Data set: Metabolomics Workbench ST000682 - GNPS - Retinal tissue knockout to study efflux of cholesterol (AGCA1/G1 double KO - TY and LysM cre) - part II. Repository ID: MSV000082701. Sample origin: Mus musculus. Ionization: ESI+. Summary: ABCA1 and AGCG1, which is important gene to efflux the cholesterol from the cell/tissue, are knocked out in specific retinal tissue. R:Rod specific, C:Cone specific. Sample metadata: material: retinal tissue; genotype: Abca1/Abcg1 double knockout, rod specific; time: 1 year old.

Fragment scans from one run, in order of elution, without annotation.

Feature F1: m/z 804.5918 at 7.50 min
ProductMz	Relative intensity
802.6261	1.000
804.5973	0.861
748.6179	0.343
782.5684	0.268
184.0721	0.179
413.3040	0.145
742.5009	0.122
748.5277	0.074
392.2928	0.070
802.5284	0.051

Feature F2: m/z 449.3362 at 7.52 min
ProductMz	Relative intensity
413.2650	1.000
59.0628	0.698
301.1403	0.678
449.3394	0.179
149.0237	0.052
313.2689	0.051

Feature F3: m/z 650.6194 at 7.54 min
ProductMz	Relative intensity
614.5507	1.000
650.6185	0.933
617.5143	0.416
59.0628	0.276
313.2750	0.107
610.1798	0.092
574.5529	0.068
287.2355	0.054
575.5080	0.054
610.5460	0.040

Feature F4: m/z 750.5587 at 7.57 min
ProductMz	Relative intensity
750.5569	1.000
685.4367	0.141
88.1131	0.107
579.5350	0.079
663.4485	0.020
495.2650	0.018
551.3267	0.014
694.5350	0.013
748.1658	0.011
607.3893	0.010

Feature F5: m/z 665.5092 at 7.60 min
ProductMz	Relative intensity
609.3965	1.000
568.5636	0.821
553.3309	0.677
550.5552	0.619
497.2726	0.462
496.2693	0.383
429.3736	0.353
552.3300	0.276
608.3914	0.200
284.2932	0.195

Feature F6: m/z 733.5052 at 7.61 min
ProductMz	Relative intensity
565.5555	1.000
706.5743	0.755
665.4680	0.406
592.5745	0.147
733.5128	0.126
609.3954	0.069
701.4096	0.067
553.3399	0.066
497.2766	0.051
552.3268	0.035

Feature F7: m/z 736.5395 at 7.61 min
ProductMz	Relative intensity
565.5540	1.000
706.5698	0.760
733.5890	0.646
592.5726	0.308
665.5065	0.186
665.4550	0.153
184.0727	0.087
609.3974	0.077
497.2719	0.048
74.0986	0.042

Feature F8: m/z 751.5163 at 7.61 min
ProductMz	Relative intensity
736.5516	1.000
565.5556	0.700
706.5704	0.587
88.1129	0.503
733.5884	0.414
665.4750	0.263
592.5701	0.188
733.5065	0.090
184.0729	0.079
89.1160	0.069

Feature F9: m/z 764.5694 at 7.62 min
ProductMz	Relative intensity
751.5610	1.000
764.5808	0.726
736.5449	0.146
706.5743	0.087
565.5565	0.082
579.5321	0.078
102.1279	0.066
733.5859	0.060
663.4561	0.046
184.0735	0.046

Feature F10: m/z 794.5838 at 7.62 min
ProductMz	Relative intensity
764.5833	1.000
751.5623	0.970
579.5339	0.140
736.5630	0.134
132.1383	0.110
184.0737	0.094
663.4532	0.081
653.5477	0.081
706.5710	0.079
565.5525	0.079

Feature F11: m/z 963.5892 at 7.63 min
ProductMz	Relative intensity
866.6630	1.000
790.6278	0.750
651.5311	0.419
848.6425	0.368
685.4290	0.269
809.6527	0.222
184.0723	0.211
792.5544	0.196
963.5873	0.163
750.5786	0.063

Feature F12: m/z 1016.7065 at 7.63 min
ProductMz	Relative intensity
1016.7097	1.000
866.6654	0.889
790.6314	0.633
685.4327	0.562
651.5322	0.286
963.5829	0.261
792.5492	0.187
184.0732	0.170
848.6329	0.155
809.6523	0.119

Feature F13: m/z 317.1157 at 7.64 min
ProductMz	Relative intensity
235.1648	1.000
179.1086	0.358
317.1199	0.317
235.1894	0.102
235.1999	0.102
59.0654	0.034

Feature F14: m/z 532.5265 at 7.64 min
ProductMz	Relative intensity
151.0959	1.000
532.5229	0.696
235.1673	0.409
179.1029	0.131
317.1079	0.120
347.3115	0.115
143.0156	0.110
133.0864	0.069
89.0620	0.068
333.3003	0.068

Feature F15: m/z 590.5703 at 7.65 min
ProductMz	Relative intensity
590.5677	1.000
151.0967	0.687
532.5348	0.646
195.1222	0.406
235.1683	0.234
133.0860	0.133
317.1187	0.120
329.2146	0.084
333.3040	0.068
377.3322	0.062

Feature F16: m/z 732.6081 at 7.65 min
ProductMz	Relative intensity
730.5753	1.000
591.5696	0.577
339.2896	0.575
392.2924	0.265
589.5540	0.157
340.2920	0.045
462.3006	0.036
590.5663	0.035
341.2976	0.033

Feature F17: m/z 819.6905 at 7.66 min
ProductMz	Relative intensity
812.6137	1.000
184.0728	0.151
753.5391	0.148
629.5472	0.084
790.6310	0.050
761.5870	0.049
627.5364	0.038
607.5663	0.037

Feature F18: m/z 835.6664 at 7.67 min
ProductMz	Relative intensity
835.6585	1.000
819.6682	0.283
776.5917	0.180
812.6102	0.101
652.5995	0.088
184.0724	0.065
761.5914	0.016
753.5430	0.012
819.5777	0.011

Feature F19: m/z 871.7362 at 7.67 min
ProductMz	Relative intensity
835.6622	1.000
776.5893	0.276
652.5990	0.127
819.6648	0.075
835.5725	0.059
813.6866	0.053
184.0736	0.043

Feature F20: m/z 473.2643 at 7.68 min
ProductMz	Relative intensity
59.0634	1.000

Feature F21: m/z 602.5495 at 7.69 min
ProductMz	Relative intensity
562.5563	1.000
602.5413	0.888
264.2680	0.487
565.5650	0.437
580.5428	0.370
302.1422	0.352
301.1422	0.299
250.2472	0.124
310.3107	0.121
544.5494	0.105

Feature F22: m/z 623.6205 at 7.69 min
ProductMz	Relative intensity
602.5492	1.000
562.5574	0.761
264.2684	0.337
565.5661	0.314
301.1431	0.189
580.5437	0.183
302.1443	0.181
623.6183	0.157
282.2787	0.109
580.5689	0.107

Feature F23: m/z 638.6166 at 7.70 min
ProductMz	Relative intensity
602.5444	1.000
562.5509	0.706
638.6158	0.512
565.5620	0.319
623.6178	0.305
264.2678	0.199
580.5510	0.197
302.1419	0.190
59.0627	0.187
603.5289	0.179

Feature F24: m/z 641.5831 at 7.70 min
ProductMz	Relative intensity
638.5996	1.000
602.5462	0.923
562.5520	0.631
623.6167	0.315
603.5253	0.313
565.5649	0.273
580.5424	0.257
314.2796	0.210
621.3134	0.168
364.2939	0.165

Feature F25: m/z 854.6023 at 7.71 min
ProductMz	Relative intensity
816.6472	1.000
184.0730	0.206
854.6026	0.190

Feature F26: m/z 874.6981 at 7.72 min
ProductMz	Relative intensity
816.6476	1.000
854.6042	0.230
874.6975	0.195
184.0727	0.086

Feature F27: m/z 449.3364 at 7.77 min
ProductMz	Relative intensity
59.0631	1.000
383.3307	0.314
449.3396	0.252
301.1405	0.154

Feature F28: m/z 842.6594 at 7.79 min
ProductMz	Relative intensity
842.6671	1.000
836.6649	0.839
806.6235	0.820
651.5312	0.549
828.5896	0.250
184.0732	0.214
777.5960	0.137
836.5176	0.098
836.5573	0.091
653.6104	0.086

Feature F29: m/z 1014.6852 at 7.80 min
ProductMz	Relative intensity
842.6614	1.000
1014.6918	0.476
806.6259	0.390
836.6626	0.366
651.5365	0.240
836.5468	0.183
184.0733	0.153
828.5897	0.146
836.5878	0.056
653.6032	0.037

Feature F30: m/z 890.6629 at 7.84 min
ProductMz	Relative intensity
633.5803	1.000
774.5981	0.804
734.5707	0.578
551.4980	0.344
890.6548	0.330
313.2724	0.115
184.0721	0.103
586.5417	0.067

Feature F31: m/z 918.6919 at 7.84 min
ProductMz	Relative intensity
633.5765	1.000
774.5971	0.600
918.6882	0.578
734.5651	0.475
890.6620	0.446
551.4980	0.196
184.0719	0.155
313.2762	0.043
586.5407	0.035

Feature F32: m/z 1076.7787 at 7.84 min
ProductMz	Relative intensity
1018.7219	1.000
1040.7092	0.478
1076.7762	0.420
981.6375	0.148
857.6415	0.127
184.0725	0.047

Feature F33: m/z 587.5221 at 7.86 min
ProductMz	Relative intensity
552.5057	1.000
314.2769	0.547
313.2736	0.463
570.5158	0.062

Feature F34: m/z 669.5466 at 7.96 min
ProductMz	Relative intensity
616.5653	1.000
669.5369	0.857
627.5366	0.161
341.3059	0.081
311.2351	0.042

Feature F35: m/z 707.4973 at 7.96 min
ProductMz	Relative intensity
669.5378	1.000
707.5022	0.637
616.5630	0.438
341.3047	0.063
627.5344	0.063

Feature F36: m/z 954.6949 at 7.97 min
ProductMz	Relative intensity
707.5023	1.000
669.5332	0.738
954.7021	0.357
616.5662	0.268
59.0621	0.033
707.6946	0.030

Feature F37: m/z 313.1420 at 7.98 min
ProductMz	Relative intensity
149.0215	1.000
91.0548	0.569
205.0857	0.186
313.1382	0.090
121.0274	0.072
59.0615	0.057

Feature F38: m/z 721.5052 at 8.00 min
ProductMz	Relative intensity
667.5277	1.000
703.5957	0.928
721.5055	0.506
670.5385	0.445
580.5381	0.073
59.0629	0.040

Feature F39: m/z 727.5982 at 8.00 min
ProductMz	Relative intensity
667.5233	1.000
703.5951	0.815
721.5006	0.715
670.5391	0.380
580.5347	0.127

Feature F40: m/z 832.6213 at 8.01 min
ProductMz	Relative intensity
808.6213	1.000
832.6221	0.696
776.6450	0.521
752.5579	0.379
392.2912	0.301
417.3358	0.253
361.2729	0.222
776.5588	0.192
579.5381	0.128
385.2751	0.107

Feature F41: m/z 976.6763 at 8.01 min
ProductMz	Relative intensity
832.6117	1.000
808.6205	0.856
776.5565	0.355
776.6414	0.338
752.5571	0.275
392.2920	0.187
385.2730	0.159
417.3359	0.125
361.2713	0.108
667.5364	0.089

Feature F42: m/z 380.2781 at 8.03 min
ProductMz	Relative intensity
102.1277	1.000
301.1414	0.792
366.2622	0.220
380.2779	0.070
279.0946	0.042
60.0822	0.033

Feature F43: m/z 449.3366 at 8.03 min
ProductMz	Relative intensity
149.0235	1.000
59.0628	0.270
391.2833	0.214
449.3389	0.090
167.0345	0.074
279.1591	0.054

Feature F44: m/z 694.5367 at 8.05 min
ProductMz	Relative intensity
579.5342	1.000
684.2042	0.777
694.5427	0.516
678.6491	0.304
429.0867	0.235
628.6027	0.225
684.5038	0.191
359.0248	0.189
355.0709	0.082
646.6079	0.043

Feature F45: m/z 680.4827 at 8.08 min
ProductMz	Relative intensity
642.5814	1.000
663.4533	0.160
628.5989	0.133
540.5394	0.051
607.3885	0.045
301.1414	0.033
551.3294	0.030

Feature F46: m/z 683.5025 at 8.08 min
ProductMz	Relative intensity
642.5805	1.000
683.5004	0.385
663.4525	0.330
628.6029	0.121
607.3893	0.109
551.3250	0.078
680.6504	0.069
495.2652	0.069
540.5382	0.045
579.5322	0.032

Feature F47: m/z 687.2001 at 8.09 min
ProductMz	Relative intensity
642.5784	1.000
683.4969	0.669
663.4542	0.282
628.6002	0.114
551.3303	0.075
680.6539	0.054
607.4026	0.051
392.2907	0.043
495.2619	0.036
687.1919	0.035

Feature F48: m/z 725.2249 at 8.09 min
ProductMz	Relative intensity
642.5742	1.000
683.5042	0.535
663.4548	0.252
628.6009	0.111
687.2004	0.085
607.3917	0.081
392.2840	0.063
551.3331	0.057
495.2597	0.051
680.6428	0.046

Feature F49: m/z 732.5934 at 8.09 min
ProductMz	Relative intensity
642.5756	1.000
732.5831	0.732
683.4980	0.557
663.4547	0.314
725.5265	0.140
313.2746	0.103
341.3055	0.102
687.1929	0.089
607.3970	0.089
420.3212	0.085

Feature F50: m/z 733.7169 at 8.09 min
ProductMz	Relative intensity
642.5772	1.000
683.5039	0.566
663.4593	0.329
733.7081	0.266
313.2744	0.211
184.0738	0.202
341.3040	0.190
687.2066	0.177
420.3265	0.126
88.1135	0.125

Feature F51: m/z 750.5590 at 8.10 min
ProductMz	Relative intensity
734.5731	1.000
750.5540	0.510
184.0730	0.289
593.5903	0.163
642.5826	0.086
733.5754	0.078
88.1128	0.075
732.6003	0.068
683.5004	0.067
733.7077	0.056

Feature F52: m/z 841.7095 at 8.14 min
ProductMz	Relative intensity
815.7019	1.000
841.7104	0.442
184.0734	0.301
656.5693	0.078

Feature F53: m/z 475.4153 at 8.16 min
ProductMz	Relative intensity
149.0596	1.000
419.3621	0.720
167.0716	0.635
363.1617	0.624
59.0642	0.503
419.3357	0.345
163.1158	0.234
107.0478	0.224
121.0656	0.170
429.2725	0.160

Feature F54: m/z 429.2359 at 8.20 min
ProductMz	Relative intensity
429.2423	1.000
175.1315	0.583
412.2847	0.529
412.3022	0.369
395.2846	0.293
395.2661	0.240
395.2405	0.213
59.0673	0.196
221.1405	0.120
165.1025	0.103

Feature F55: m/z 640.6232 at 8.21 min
ProductMz	Relative intensity
640.6159	1.000
608.5640	0.459
429.3810	0.433
590.5708	0.417
429.2400	0.390
622.6050	0.364
590.5923	0.355
608.3931	0.304
395.2700	0.254
264.2683	0.234

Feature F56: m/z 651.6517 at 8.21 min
ProductMz	Relative intensity
640.6213	1.000
622.6172	0.339
590.5948	0.292
429.2322	0.214
590.5670	0.202
608.5786	0.201
651.6511	0.200
264.2646	0.179
250.2492	0.173
395.2710	0.135

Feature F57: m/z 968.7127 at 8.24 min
ProductMz	Relative intensity
968.7078	1.000
844.6780	0.864
184.0730	0.114
909.6423	0.083
785.6447	0.064

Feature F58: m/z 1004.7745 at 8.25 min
ProductMz	Relative intensity
968.7104	1.000
844.6821	0.408
946.7288	0.370
1004.7797	0.091
785.6423	0.085
909.6334	0.084
184.0737	0.044

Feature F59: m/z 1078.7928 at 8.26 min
ProductMz	Relative intensity
1068.7434	1.000
1020.7485	0.390
1009.6708	0.329
885.6755	0.280
1078.7980	0.146
1069.7477	0.033

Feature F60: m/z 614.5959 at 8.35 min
ProductMz	Relative intensity
579.5336	1.000
341.3051	0.357
313.2737	0.355
327.2894	0.069
597.5427	0.055
